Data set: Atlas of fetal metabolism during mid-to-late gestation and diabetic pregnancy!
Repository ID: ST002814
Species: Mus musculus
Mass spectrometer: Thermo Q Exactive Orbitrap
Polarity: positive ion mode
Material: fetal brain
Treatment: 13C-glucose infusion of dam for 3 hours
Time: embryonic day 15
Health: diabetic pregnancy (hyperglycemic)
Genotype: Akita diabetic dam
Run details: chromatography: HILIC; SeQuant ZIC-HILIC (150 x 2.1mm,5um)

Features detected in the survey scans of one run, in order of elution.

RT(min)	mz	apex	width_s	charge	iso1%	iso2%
0.30	223.1686	4.1e3	27	-	-	-
0.35	255.0686	3.8e3	34	-	-	-
0.41	218.1100	4.7e3	24	-	-	-
0.41	174.1486	4.2e3	37	-	-	-
0.41	274.0562	3.8e3	24	-	-	-
0.47	290.0335	4.8e3	48	-	-	-
0.47	294.1326	4.2e3	31	-	-	-
0.52	212.1302	4.3e4	27	-	-	-
0.52	210.1965	6.3e3	44	-	-	-
0.58	212.1276	5.8e4	71	1	7	-
0.58	212.0527	1.7e4	68	-	-	-
0.58	231.1335	3.9e3	31	-	-	-
0.64	118.1002	5.8e3	61	-	-	-
0.64	308.0902	4.3e3	55	-	-	-
0.64	299.1595	4.3e3	47	-	-	-
0.64	135.1166	4.1e3	34	-	-	-
0.69	245.2105	4.7e3	24	-	-	-
0.69	234.1712	4.7e3	51	-	-	-
0.69	433.0408	4.5e3	51	-	-	-
0.75	104.0822	7.3e3	58	-	-	-
0.75	422.1828	4.9e3	44	-	-	-
0.75	385.1457	4.6e3	34	-	-	-
0.75	240.1353	4.0e3	44	-	-	-
0.81	212.1741	4.6e4	41	-	-	-
0.81	171.1202	8.0e3	58	-	-	-
0.81	262.1231	6.0e3	58	-	-	-
0.81	104.0744	6.0e3	61	-	-	-
0.81	194.1537	5.0e3	41	-	-	-
0.81	254.1492	4.8e3	55	-	-	-
0.81	222.1119	4.2e3	34	-	-	-
0.81	260.1485	3.7e3	31	-	-	-
0.86	627.1134	4.6e3	65	-	-	-
0.86	147.0761	4.5e3	61	-	-	-
0.86	135.0802	4.1e3	44	-	-	-
0.86	134.0810	3.9e3	34	-	-	-
0.98	212.1772	7.7e4	33	-	-	-
0.98	200.9676	4.6e3	24	-	-	-
0.98	241.1441	4.3e3	55	-	-	-
0.98	194.1286	4.2e3	37	-	-	-
0.98	240.1223	4.2e3	31	-	-	-
0.98	205.1180	4.1e3	51	-	-	-
0.98	207.1336	4.0e3	44	-	-	-
0.98	388.3409	3.8e3	17	-	-	-
1.03	331.1725	6.2e3	65	-	-	-
1.03	126.0525	5.1e3	21	-	-	-
1.09	410.1824	4.9e3	17	-	-	-
1.09	645.1240	3.9e3	31	-	-	-
1.20	212.1052	4.5e4	16	-	-	-
1.20	212.1384	1.6e4	41	-	-	-
1.20	424.1845	4.5e3	31	-	-	-
1.41	434.7789	2.3e5	11	-	-	-
1.41	834.5272	2.0e5	12	-	-	-
1.41	126.0791	1.9e5	14	-	-	-
1.46	357.2140	2.4e5	26	-	-	-
1.46	391.2837	2.1e5	29	-	-	-
1.46	89.9533	1.9e5	14	-	-	-
1.46	89.7294	1.7e5	17	-	-	-
1.51	81.6169	2.5e5	26	-	-	-
1.51	452.3935	2.4e5	17	-	-	-
1.51	84.7315	2.3e5	20	-	-	-
1.51	91.2856	2.3e5	26	-	-	-
1.51	450.3780	2.2e5	17	-	-	-
1.51	334.4778	2.2e5	11	-	-	-
1.51	526.4310	2.1e5	23	-	-	-
1.51	744.5539	2.1e5	20	-	-	-
1.51	87.1753	1.9e5	17	-	-	-
1.51	85.5071	1.8e5	14	-	-	-
1.51	532.3834	1.8e5	20	-	-	-
1.51	526.8615	1.7e5	11	-	-	-
1.51	496.4200	1.6e5	23	-	-	-
1.51	644.3051	1.5e5	11	-	-	-
1.51	84.0606	1.5e5	17	-	-	-
1.51	536.1652	1.2e5	11	-	-	-
1.51	92.5085	1.2e5	11	-	-	-
1.55	726.5044	2.4e5	14	-	-	-
1.55	408.3677	2.3e5	23	-	-	-
1.55	153.0906	2.2e5	38	-	-	-
1.55	712.5540	2.1e5	26	-	-	-
1.55	149.0230	2.1e5	41	-	-	-
1.55	701.5581	2.0e5	23	-	-	-
1.55	762.5041	1.9e5	26	-	-	-
1.55	299.2576	1.9e5	20	-	-	-
1.55	78.3909	1.8e5	20	-	-	-
1.55	445.6357	1.8e5	20	-	-	-
1.55	86.7273	1.7e5	14	-	-	-
1.55	576.4101	1.7e5	20	-	-	-
1.55	128.1068	1.6e5	29	-	-	-
1.55	83.0847	1.6e5	11	-	-	-
1.55	224.2005	1.5e5	20	-	-	-
1.55	355.3675	1.5e5	26	-	-	-
1.55	87.5106	1.4e5	14	-	-	-
1.55	81.0694	1.2e5	20	-	-	-
1.60	341.3152	2.4e5	20	-	-	-
1.60	364.3409	2.4e5	20	-	-	-
1.60	320.3152	1.8e5	14	-	-	-
1.60	772.5823	1.7e5	17	-	-	-
1.60	306.2991	1.7e5	20	-	-	-
1.60	380.3362	1.5e5	26	-	-	-
1.60	396.3101	1.5e5	26	-	-	-
1.60	78.6149	1.5e5	17	-	-	-
